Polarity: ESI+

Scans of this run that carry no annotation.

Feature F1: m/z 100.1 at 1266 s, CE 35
|ProductMz|I(rel)|
|:-:|:-:|
|59.9|100|
|59.0|16|
|66.5|8|

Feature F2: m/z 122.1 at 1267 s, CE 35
|ProductMz|I(rel)|
|:-:|:-:|
|104.0|100|
|93.1|9|
|94.1|5|

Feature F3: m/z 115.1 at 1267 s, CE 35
|ProductMz|I(rel)|
|:-:|:-:|
|74.0|100|
|83.1|4|

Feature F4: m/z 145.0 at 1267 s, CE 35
|ProductMz|I(rel)|
|:-:|:-:|
|103.9|100|
|102.1|29|

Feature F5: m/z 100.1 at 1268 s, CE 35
|ProductMz|I(rel)|
|:-:|:-:|
|60.0|100|
|58.8|34|
|65.4|6|
|67.2|6|

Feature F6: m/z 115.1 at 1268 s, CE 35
|ProductMz|I(rel)|
|:-:|:-:|
|74.0|100|
|83.1|4|

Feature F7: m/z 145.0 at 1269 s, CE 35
|ProductMz|I(rel)|
|:-:|:-:|
|103.9|100|
|102.2|27|

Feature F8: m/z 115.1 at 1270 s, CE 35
|ProductMz|I(rel)|
|:-:|:-:|
|74.0|100|
|82.9|8|

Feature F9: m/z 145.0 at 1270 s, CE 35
|ProductMz|I(rel)|
|:-:|:-:|
|103.8|100|
|102.1|26|

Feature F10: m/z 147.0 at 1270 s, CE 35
|ProductMz|I(rel)|
|:-:|:-:|
|105.9|100|
|105.0|6|
|104.0|4|

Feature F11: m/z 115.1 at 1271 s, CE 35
|ProductMz|I(rel)|
|:-:|:-:|
|74.0|100|
|83.1|5|

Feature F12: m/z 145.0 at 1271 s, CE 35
|ProductMz|I(rel)|
|:-:|:-:|
|103.9|100|
|102.2|28|
